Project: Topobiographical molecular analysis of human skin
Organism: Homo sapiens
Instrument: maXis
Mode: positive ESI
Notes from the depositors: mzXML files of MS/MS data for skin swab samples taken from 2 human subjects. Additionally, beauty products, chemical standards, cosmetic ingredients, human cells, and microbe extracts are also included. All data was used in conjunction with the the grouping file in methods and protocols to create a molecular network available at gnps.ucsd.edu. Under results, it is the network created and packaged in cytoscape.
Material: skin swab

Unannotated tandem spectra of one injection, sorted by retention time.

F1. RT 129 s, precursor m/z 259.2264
{"Mz": [93.0661, 100.0392, 113.0646, 132.1013, 142.0562, 143.0676, 146.0446, 156.1386, 157.1404, 160.9908, 161.0842, 162.0749, 165.1599, 177.0877, 181.0668, 195.1411, 201.1115, 214.1430, 222.0819, 234.9510, 241.0829, 242.0533],
 "i": [7, 10, 8, 9, 7, 7, 42, 100, 16, 8, 7, 8, 8, 7, 8, 7, 15, 20, 8, 9, 13, 7]}

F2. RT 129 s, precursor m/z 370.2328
{"Mz": [110.0739, 112.0731, 133.0995, 147.0355, 157.0444, 167.0701, 171.0998, 172.0947, 175.1127, 188.0927, 203.1062, 212.0667, 222.0374, 223.0892, 249.0761, 249.9838, 263.0844, 273.1408, 281.1777, 324.1964, 325.2044, 335.1688],
 "i": [89, 57, 46, 50, 50, 54, 76, 50, 48, 50, 57, 50, 46, 100, 57, 50, 48, 52, 48, 76, 83, 83]}

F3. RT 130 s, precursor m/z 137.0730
{"Mz": [94.0402, 95.0445, 95.0619, 103.0411, 109.0646, 112.0466, 122.0362, 122.0703, 129.0228, 135.1004],
 "i": [24, 16, 16, 15, 14, 17, 100, 14, 14, 14]}

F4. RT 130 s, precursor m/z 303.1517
{"Mz": [94.0399, 119.0293, 122.0355, 128.0602, 133.0775, 137.0596, 138.0618, 139.0665, 147.0458, 149.0587, 151.0750, 152.0631, 153.0666, 169.0641, 170.0782, 181.0636, 225.0980, 241.0837, 253.0855, 258.0868, 273.1112, 286.1169],
 "i": [14, 2, 26, 2, 2, 100, 13, 4, 2, 3, 2, 4, 5, 2, 3, 3, 2, 4, 2, 2, 11, 3]}

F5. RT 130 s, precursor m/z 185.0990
{"Mz": [90.9150, 95.0121, 95.0483, 97.9670, 109.0293, 110.0356, 111.0445, 112.0488, 123.0410, 125.0590, 126.0633, 127.0380, 138.0280, 139.0392, 139.0755, 141.9577, 153.0545, 154.0618, 155.0656, 169.0538, 170.0550, 171.0621],
 "i": [4, 8, 5, 4, 4, 6, 9, 6, 9, 28, 6, 8, 4, 9, 4, 6, 100, 58, 8, 5, 5, 6]}

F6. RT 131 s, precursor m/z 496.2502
{"Mz": [110.0365, 125.0597, 127.0396, 133.0507, 145.0516, 150.0795, 153.0552, 154.0602, 155.0349, 155.0671, 170.0586, 185.0805, 186.0826, 211.0600, 281.1013, 311.1093, 317.1184, 318.1165, 337.0983, 347.1322, 348.1470, 432.1255],
 "i": [4, 14, 5, 5, 6, 3, 17, 12, 5, 5, 6, 100, 10, 4, 8, 6, 6, 4, 3, 15, 4, 5]}

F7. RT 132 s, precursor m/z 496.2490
{"Mz": [83.0651, 103.0512, 110.0719, 115.0415, 115.0884, 118.0703, 150.0768, 153.0560, 154.0645, 185.0819, 239.1233, 263.0906, 268.0846, 281.1050, 310.8445, 311.1180, 329.1207, 346.1379, 347.1433, 379.8898, 458.0047, 489.0095],
 "i": [6, 7, 6, 6, 6, 7, 7, 24, 16, 100, 7, 7, 7, 14, 7, 7, 6, 6, 7, 6, 6, 6]}

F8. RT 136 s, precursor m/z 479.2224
{"Mz": [125.0602, 133.0488, 139.0762, 153.0553, 178.0620, 181.0837, 182.0567, 185.0804, 194.0569, 197.0825, 209.0808, 210.0845, 227.0911, 228.0949, 251.0924, 263.0899, 275.0903, 281.1020, 282.1055, 299.1108, 311.1122, 317.1245],
 "i": [11, 20, 11, 12, 20, 11, 20, 67, 20, 49, 100, 15, 93, 17, 24, 17, 15, 85, 14, 22, 21, 18]}

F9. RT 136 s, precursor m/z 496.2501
{"Mz": [125.0594, 133.0494, 138.0326, 153.0556, 154.0607, 167.0698, 170.0544, 180.9837, 182.0549, 185.0803, 186.0858, 194.0556, 197.0806, 209.0809, 210.0828, 227.0907, 251.0920, 281.1003, 311.1139, 317.1218, 347.1353, 453.1441],
 "i": [23, 14, 7, 18, 14, 8, 14, 5, 8, 100, 19, 11, 8, 30, 9, 28, 12, 30, 14, 26, 10, 7]}

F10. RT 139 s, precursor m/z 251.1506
{"Mz": [94.0680, 94.9185, 105.0305, 113.0941, 115.0393, 120.0859, 130.0547, 131.0702, 133.0657, 149.0530, 169.0408, 175.9714, 193.0633, 201.0891, 202.0505, 202.1013, 204.1416, 205.1372, 218.1172, 219.1029, 221.0488, 233.1277],
 "i": [37, 32, 40, 40, 34, 41, 32, 30, 40, 30, 32, 34, 32, 32, 60, 36, 34, 36, 32, 32, 32, 100]}

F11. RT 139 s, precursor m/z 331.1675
{"Mz": [91.0528, 98.9727, 105.0333, 106.0371, 107.0499, 119.0488, 125.0962, 136.0744, 137.0765, 149.0606, 150.0640, 175.0573, 181.0907, 205.0404, 216.7655, 219.0620, 219.1285, 225.0308, 260.9438, 316.1832, 329.1494, 329.1747],
 "i": [11, 10, 47, 10, 16, 22, 10, 41, 10, 100, 18, 10, 9, 10, 11, 10, 14, 10, 10, 11, 10, 10]}

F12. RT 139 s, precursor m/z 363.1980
{"Mz": [105.0305, 113.0730, 137.0765, 146.0557, 164.0782, 183.1030, 185.1639, 201.0625, 209.0831, 229.1326, 231.0629, 243.1029, 271.0906, 287.1535, 289.1212, 290.0551, 303.2250, 309.1955, 341.8226, 343.1841, 359.1226, 361.1445],
 "i": [47, 46, 39, 44, 100, 40, 70, 42, 46, 47, 39, 40, 53, 44, 49, 46, 47, 40, 51, 49, 42, 42]}
